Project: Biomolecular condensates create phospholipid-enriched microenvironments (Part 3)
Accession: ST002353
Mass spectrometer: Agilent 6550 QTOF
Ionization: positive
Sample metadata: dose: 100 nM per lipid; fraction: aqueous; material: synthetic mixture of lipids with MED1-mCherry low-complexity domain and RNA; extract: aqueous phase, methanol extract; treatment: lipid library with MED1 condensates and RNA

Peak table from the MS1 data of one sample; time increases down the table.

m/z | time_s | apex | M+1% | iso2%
43.017 | 30 | 1.6e3 | - | -
554.513 | 30 | 1.3e3 | - | -
260.222 | 30 | 1.1e3 | - | -
267.268 | 31 | 1.1e3 | - | -
357.353 | 31 | 1.1e3 | - | -
952.172 | 36 | 3.5e4 | - | -
209.189 | 36 | 3.3e4 | - | -
199.169 | 36 | 3.1e4 | - | -
171.138 | 36 | 3.0e4 | - | -
149.060 | 36 | 2.8e4 | - | -
219.138 | 36 | 2.7e4 | - | -
299.258 | 36 | 2.4e4 | - | -
213.185 | 37 | 4.0e4 | - | -
224.165 | 39 | 3.1e4 | - | -
239.163 | 39 | 2.9e4 | - | -
253.264 | 40 | 3.1e4 | - | -
236.165 | 41 | 3.2e4 | - | -
280.191 | 41 | 2.6e4 | - | -
641.108 | 46 | 2.9e4 | - | -
143.082 | 49 | 4.2e4 | - | -
196.170 | 52 | 3.0e4 | - | -
421.336 | 53 | 3.0e4 | - | -
354.286 | 53 | 2.5e4 | - | -
491.292 | 57 | 2.3e4 | - | -
239.159 | 58 | 3.7e4 | - | -
934.640 | 58 | 3.6e4 | 59 | -
315.258 | 58 | 2.3e4 | - | -
286.239 | 58 | 2.2e4 | - | -
706.453 | 59 | 2.6e4 | - | -
330.265 | 59 | 2.4e4 | - | -
308.188 | 59 | 2.2e4 | - | -
316.251 | 59 | 2.0e4 | - | -
903.378 | 60 | 2.8e4 | - | -
339.289 | 60 | 2.4e4 | - | -
355.232 | 60 | 1.9e4 | - | -
492.323 | 61 | 3.7e4 | - | -
249.185 | 61 | 2.9e4 | - | -
355.285 | 61 | 2.7e4 | - | -
374.290 | 61 | 2.1e4 | - | -
369.301 | 61 | 2.0e4 | - | -
358.297 | 61 | 1.8e4 | - | -
496.422 | 61 | 1.8e4 | - | -
388.306 | 61 | 1.8e4 | - | -
341.270 | 62 | 2.8e4 | - | -
372.239 | 62 | 2.7e4 | - | -
353.305 | 62 | 2.2e4 | - | -
328.286 | 62 | 2.0e4 | - | -
482.407 | 62 | 1.7e4 | - | -
267.196 | 63 | 3.1e4 | - | -
267.229 | 63 | 2.2e4 | - | -
111.044 | 63 | 2.1e4 | - | -
267.124 | 63 | 1.8e4 | - | -
302.235 | 63 | 1.8e4 | - | -
273.176 | 63 | 1.7e4 | - | -
313.237 | 64 | 3.6e4 | - | -
285.207 | 64 | 3.6e4 | - | -
257.176 | 64 | 3.4e4 | - | -
342.228 | 64 | 3.2e4 | - | -
323.185 | 64 | 3.1e4 | - | -
327.254 | 64 | 3.0e4 | - | -
278.181 | 64 | 2.2e4 | - | -
287.226 | 64 | 2.2e4 | - | -
468.391 | 64 | 2.0e4 | - | -
254.140 | 64 | 1.9e4 | - | -
356.319 | 64 | 1.8e4 | - | -
341.197 | 64 | 1.6e4 | - | -
213.149 | 65 | 3.8e4 | - | -
271.191 | 65 | 3.8e4 | - | -
229.144 | 65 | 2.7e4 | - | -
355.320 | 65 | 2.5e4 | - | -
300.255 | 65 | 2.4e4 | - | -
284.295 | 65 | 2.2e4 | - | -
253.215 | 65 | 2.2e4 | - | -
343.287 | 65 | 2.0e4 | - | -
256.263 | 65 | 1.9e4 | - | -
369.336 | 65 | 1.9e4 | - | -
265.216 | 65 | 1.8e4 | - | -
287.187 | 65 | 1.7e4 | - | -
303.269 | 65 | 1.6e4 | - | -
179.107 | 65 | 1.5e4 | - | -
276.194 | 66 | 4.3e4 | - | -
297.279 | 66 | 4.0e4 | - | -
283.263 | 66 | 3.6e4 | - | -
285.242 | 66 | 3.5e4 | - | -
299.258 | 66 | 3.4e4 | - | -
327.289 | 66 | 3.4e4 | - | -
149.060 | 66 | 3.3e4 | - | -
236.128 | 66 | 3.1e4 | - | -
243.159 | 66 | 3.0e4 | - | -
317.056 | 66 | 3.0e4 | - | -
271.226 | 66 | 3.0e4 | - | -
171.138 | 66 | 2.8e4 | - | -
246.171 | 66 | 2.7e4 | - | -
257.211 | 66 | 2.6e4 | - | -
309.171 | 66 | 2.5e4 | - | -
183.102 | 66 | 2.3e4 | - | -
629.152 | 66 | 2.2e4 | - | -
230.175 | 66 | 2.2e4 | - | -
301.239 | 66 | 2.2e4 | - | -
329.271 | 66 | 2.1e4 | - | -
253.179 | 66 | 2.1e4 | - | -
308.279 | 66 | 2.0e4 | - | -
289.250 | 66 | 2.0e4 | - | -
342.302 | 66 | 2.0e4 | - | -
363.362 | 66 | 1.9e4 | - | -
272.223 | 66 | 1.9e4 | - | -
197.118 | 66 | 1.9e4 | - | -
328.212 | 66 | 1.9e4 | - | -
232.155 | 66 | 1.9e4 | - | -
281.247 | 66 | 1.8e4 | - | -
327.078 | 66 | 1.7e4 | - | -
200.129 | 66 | 1.7e4 | - | -
219.174 | 66 | 1.7e4 | - | -
540.448 | 66 | 1.7e4 | - | -
353.341 | 66 | 1.7e4 | - | -
309.205 | 66 | 1.7e4 | - | -
357.303 | 66 | 1.7e4 | - | -
301.207 | 66 | 1.7e4 | - | -
279.269 | 66 | 1.6e4 | - | -
137.096 | 66 | 1.6e4 | - | -
381.336 | 66 | 1.4e4 | - | -
432.238 | 67 | 4.3e4 | - | -
313.273 | 67 | 4.2e4 | - | -
195.138 | 67 | 3.6e4 | - | -
325.273 | 67 | 3.5e4 | - | -
299.223 | 67 | 3.2e4 | - | -
311.294 | 67 | 2.9e4 | - | -
341.305 | 67 | 2.7e4 | - | -
223.169 | 67 | 2.7e4 | - | -
199.134 | 67 | 2.6e4 | - | -
181.122 | 67 | 2.6e4 | - | -
314.271 | 67 | 2.5e4 | - | -
161.096 | 67 | 2.3e4 | - | -
349.346 | 67 | 2.2e4 | - | -
211.133 | 67 | 2.2e4 | - | -
372.315 | 67 | 2.2e4 | - | -
163.075 | 67 | 2.1e4 | - | -
259.157 | 67 | 2.0e4 | - | -
265.181 | 67 | 2.0e4 | - | -
169.086 | 67 | 1.9e4 | - | -
215.128 | 67 | 1.8e4 | - | -
261.242 | 67 | 1.8e4 | - | -
244.191 | 67 | 1.8e4 | - | -
512.417 | 67 | 1.7e4 | - | -
216.159 | 67 | 1.7e4 | - | -
239.200 | 67 | 1.7e4 | - | -
278.211 | 67 | 1.7e4 | - | -
229.180 | 67 | 1.5e4 | - | -
219.102 | 67 | 1.5e4 | - | -
250.183 | 67 | 1.5e4 | - | -
167.107 | 68 | 2.4e4 | - | -
267.160 | 68 | 2.3e4 | - | -
251.200 | 68 | 2.2e4 | - | -
279.231 | 68 | 1.7e4 | - | -
181.050 | 68 | 1.6e4 | - | -
153.091 | 68 | 1.5e4 | - | -
623.328 | 69 | 4.1e4 | - | -
518.339 | 69 | 3.8e4 | - | -
617.371 | 69 | 2.1e4 | - | -
368.255 | 72 | 3.8e4 | - | -
249.109 | 72 | 2.1e4 | - | -
901.237 | 73 | 3.5e4 | - | -
370.259 | 73 | 3.2e4 | - | -
312.204 | 73 | 3.1e4 | - | -
338.233 | 73 | 2.3e4 | - | -
381.986 | 74 | 2.8e4 | - | -
853.379 | 76 | 3.9e4 | 58 | -
219.174 | 76 | 1.7e4 | - | -
901.346 | 77 | 3.3e4 | - | -
1336.577 | 78 | 1.2e4 | 163 | -
526.432 | 78 | 6.9e3 | - | -
31.497 | 79 | 2.4e4 | - | -
31.556 | 79 | 2.4e4 | - | -
30.553 | 79 | 1.4e4 | - | -
30.612 | 79 | 1.3e4 | - | -
438.380 | 79 | 6.8e3 | - | -
902.898 | 80 | 3.3e4 | 27 | -
623.386 | 80 | 2.5e4 | 40 | -
31.616 | 80 | 1.8e4 | - | -
1342.926 | 80 | 1.7e4 | 83 | 60
31.437 | 80 | 1.5e4 | - | -
1221.046 | 80 | 1.3e4 | - | -
586.439 | 80 | 1.2e4 | - | -
695.444 | 80 | 1.0e4 | - | -
607.391 | 80 | 8.3e3 | - | -
708.512 | 80 | 7.8e3 | - | -
943.422 | 81 | 4.3e4 | 66 | 23
647.459 | 81 | 1.9e4 | 45 | -
547.459 | 81 | 9.6e3 | - | -
356.317 | 81 | 6.2e3 | - | -
487.333 | 82 | 3.1e4 | - | -
611.183 | 82 | 9.3e3 | - | -
259.193 | 82 | 7.1e3 | - | -
904.875 | 82 | 6.4e3 | - | -
409.282 | 84 | 4.2e4 | - | -
767.507 | 85 | 4.3e4 | - | -
407.302 | 86 | 2.3e4 | - | -
254.211 | 87 | 3.9e4 | - | -
668.351 | 87 | 3.6e4 | - | -
163.148 | 88 | 2.8e4 | - | -
242.175 | 88 | 2.7e4 | - | -
673.661 | 88 | 2.3e4 | - | -
181.159 | 88 | 2.2e4 | - | -
408.308 | 89 | 3.2e4 | - | -
284.294 | 91 | 2.2e4 | - | -
256.263 | 91 | 1.9e4 | - | -
422.384 | 92 | 4.0e4 | - | -
333.300 | 92 | 2.7e4 | - | -
319.298 | 92 | 2.2e4 | - | -
595.422 | 92 | 1.7e4 | - | -
368.316 | 93 | 4.2e4 | - | -
308.294 | 93 | 3.1e4 | - | -
249.184 | 93 | 3.1e4 | - | -
225.195 | 93 | 2.7e4 | - | -
298.274 | 93 | 1.8e4 | - | -
366.300 | 93 | 1.6e4 | - | -
408.368 | 93 | 1.6e4 | - | -
296.258 | 94 | 4.0e4 | - | -
372.346 | 94 | 3.7e4 | - | -
508.457 | 94 | 3.0e4 | - | -
329.196 | 94 | 2.1e4 | - | -
871.380 | 94 | 2.0e4 | - | -
278.248 | 94 | 2.0e4 | - | -
422.320 | 94 | 1.6e4 | - | -
268.226 | 94 | 1.5e4 | - | -
380.337 | 95 | 3.9e4 | 39 | -
280.262 | 95 | 3.3e4 | - | -
223.205 | 95 | 3.1e4 | - | -
316.175 | 95 | 2.3e4 | - | -
290.160 | 95 | 1.8e4 | - | -
307.298 | 95 | 1.4e4 | - | -
452.394 | 96 | 4.3e4 | - | -
330.031 | 96 | 3.9e4 | - | -
396.260 | 96 | 2.0e4 | - | -
286.165 | 96 | 1.4e4 | - | -
121.050 | 96 | 1.3e4 | - | -
341.268 | 96 | 1.2e4 | - | -
193.158 | 97 | 4.1e4 | - | -
242.211 | 97 | 3.0e4 | - | -
95.084 | 97 | 2.8e4 | - | -
97.064 | 97 | 2.2e4 | - | -
175.147 | 97 | 2.2e4 | - | -
109.100 | 97 | 2.1e4 | - | -
416.221 | 97 | 1.9e4 | - | -
443.336 | 97 | 1.8e4 | - | -
199.168 | 97 | 1.5e4 | - | -
251.198 | 97 | 1.5e4 | - | -
354.284 | 97 | 1.5e4 | - | -
243.160 | 97 | 1.4e4 | - | -
227.128 | 97 | 1.4e4 | - | -
285.240 | 97 | 1.4e4 | - | -
123.115 | 97 | 1.2e4 | - | -
320.205 | 97 | 1.2e4 | - | -
504.320 | 97 | 1.1e4 | - | -
249.220 | 97 | 1.1e4 | - | -
272.149 | 97 | 1.1e4 | - | -
255.123 | 97 | 1.1e4 | - | -
272.186 | 97 | 1.1e4 | - | -
384.236 | 97 | 1.1e4 | - | -
278.176 | 97 | 1.0e4 | - | -
185.152 | 97 | 9.9e3 | - | -
305.268 | 97 | 9.2e3 | - | -
123.079 | 98 | 3.5e4 | - | -
386.325 | 98 | 2.7e4 | - | -
272.221 | 98 | 2.7e4 | - | -
254.174 | 98 | 2.5e4 | - | -
239.162 | 98 | 2.4e4 | - | -
332.182 | 98 | 2.3e4 | - | -
269.138 | 98 | 2.3e4 | - | -
323.184 | 98 | 2.2e4 | - | -
295.222 | 98 | 2.2e4 | - | -
432.239 | 98 | 2.2e4 | - | -
213.183 | 98 | 2.1e4 | - | -
167.106 | 98 | 2.1e4 | - | -
169.085 | 98 | 2.0e4 | - | -
285.204 | 98 | 1.9e4 | - | -
313.235 | 98 | 1.9e4 | - | -
274.165 | 98 | 1.8e4 | - | -
355.330 | 98 | 1.8e4 | - | -
236.127 | 98 | 1.8e4 | - | -
281.137 | 98 | 1.7e4 | - | -
304.175 | 98 | 1.7e4 | - | -
173.081 | 98 | 1.6e4 | - | -
273.170 | 98 | 1.6e4 | - | -
337.200 | 98 | 1.6e4 | - | -
342.226 | 98 | 1.6e4 | - | -
291.260 | 98 | 1.6e4 | - | -
121.100 | 98 | 1.6e4 | - | -
271.191 | 98 | 1.6e4 | - | -
171.137 | 98 | 1.5e4 | - | -
400.237 | 98 | 1.5e4 | - | -
141.090 | 98 | 1.5e4 | - | -
264.194 | 98 | 1.4e4 | - | -
251.128 | 98 | 1.4e4 | - | -
336.204 | 98 | 1.4e4 | - | -
236.163 | 98 | 1.4e4 | - | -
223.132 | 98 | 1.4e4 | - | -
386.251 | 98 | 1.4e4 | - | -
275.163 | 98 | 1.4e4 | - | -
325.273 | 98 | 1.4e4 | - | -
253.178 | 98 | 1.4e4 | - | -
193.121 | 98 | 1.4e4 | - | -
197.153 | 98 | 1.4e4 | - | -
300.182 | 98 | 1.4e4 | - | -
286.242 | 98 | 1.4e4 | - | -
149.058 | 98 | 1.4e4 | - | -
254.139 | 98 | 1.3e4 | - | -
327.252 | 98 | 1.3e4 | - | -
161.094 | 98 | 1.3e4 | - | -
217.105 | 98 | 1.3e4 | - | -
111.043 | 98 | 1.3e4 | - | -
223.167 | 98 | 1.3e4 | - | -
225.112 | 98 | 1.3e4 | - | -
265.179 | 98 | 1.3e4 | - | -
246.170 | 98 | 1.3e4 | - | -
384.310 | 98 | 1.3e4 | - | -
111.079 | 98 | 1.3e4 | - | -
301.203 | 98 | 1.3e4 | - | -
240.194 | 98 | 1.3e4 | - | -
302.160 | 98 | 1.3e4 | - | -
355.284 | 98 | 1.3e4 | - | -
269.173 | 98 | 1.2e4 | - | -
328.210 | 98 | 1.2e4 | - | -
139.073 | 98 | 1.2e4 | - | -
235.130 | 98 | 1.2e4 | - | -
199.132 | 98 | 1.2e4 | - | -
721.506 | 98 | 1.2e4 | - | -
221.150 | 98 | 1.2e4 | - | -
285.132 | 98 | 1.2e4 | - | -
322.292 | 98 | 1.2e4 | - | -
191.105 | 98 | 1.1e4 | - | -
241.143 | 98 | 1.1e4 | - | -
235.168 | 98 | 1.1e4 | - | -
271.155 | 98 | 1.1e4 | - | -
195.100 | 98 | 1.1e4 | - | -
285.169 | 98 | 1.1e4 | - | -
314.269 | 98 | 1.1e4 | - | -
351.180 | 98 | 1.1e4 | - | -
216.158 | 98 | 1.1e4 | - | -
185.115 | 98 | 1.1e4 | - | -
133.099 | 98 | 1.1e4 | - | -
344.239 | 98 | 1.1e4 | - | -
297.203 | 98 | 1.1e4 | - | -
319.190 | 98 | 1.1e4 | - | -
99.043 | 98 | 1.0e4 | - | -
288.179 | 98 | 1.0e4 | - | -
155.069 | 98 | 1.0e4 | - | -
301.235 | 98 | 1.0e4 | - | -
341.302 | 98 | 1.0e4 | - | -
342.300 | 98 | 1.0e4 | - | -
219.173 | 98 | 1.0e4 | - | -
222.119 | 98 | 1.0e4 | - | -
300.254 | 98 | 1.0e4 | - | -
119.083 | 98 | 1.0e4 | - | -
372.312 | 98 | 9.9e3 | - | -
402.321 | 98 | 9.8e3 | - | -
109.063 | 98 | 9.8e3 | - | -
347.184 | 98 | 9.8e3 | - | -
149.094 | 98 | 9.8e3 | - | -
337.233 | 98 | 9.7e3 | - | -
346.260 | 98 | 9.6e3 | - | -
283.187 | 98 | 9.5e3 | - | -
302.230 | 98 | 9.4e3 | - | -
249.108 | 98 | 9.3e3 | - | -
213.112 | 98 | 9.1e3 | - | -
298.198 | 98 | 9.0e3 | - | -
288.146 | 98 | 9.0e3 | - | -
219.100 | 98 | 9.0e3 | - | -
386.217 | 98 | 8.1e3 | - | -
367.316 | 98 | 7.8e3 | - | -
381.985 | 99 | 4.2e4 | - | -
200.163 | 99 | 3.7e4 | - | -
302.195 | 99 | 3.0e4 | - | -
524.451 | 99 | 2.8e4 | - | -
317.055 | 99 | 2.6e4 | - | -
629.152 | 99 | 2.6e4 | - | -
309.206 | 99 | 2.5e4 | - | -
307.198 | 99 | 2.3e4 | - | -
254.048 | 99 | 2.3e4 | - | -
349.200 | 99 | 2.3e4 | - | -
773.588 | 99 | 2.2e4 | 66 | -
258.205 | 99 | 2.0e4 | - | -
313.162 | 99 | 1.9e4 | - | -
165.090 | 99 | 1.8e4 | - | -
333.201 | 99 | 1.8e4 | - | -
89.069 | 99 | 1.7e4 | - | -
249.147 | 99 | 1.7e4 | - | -
309.169 | 99 | 1.7e4 | - | -
253.142 | 99 | 1.7e4 | - | -
335.220 | 99 | 1.7e4 | - | -
239.125 | 99 | 1.6e4 | - | -
267.123 | 99 | 1.6e4 | - | -
153.090 | 99 | 1.5e4 | - | -
197.116 | 99 | 1.5e4 | - | -
137.094 | 99 | 1.5e4 | - | -
281.173 | 99 | 1.4e4 | - | -
280.188 | 99 | 1.4e4 | - | -
207.136 | 99 | 1.2e4 | - | -
196.168 | 99 | 1.2e4 | - | -
341.198 | 99 | 1.2e4 | - | -
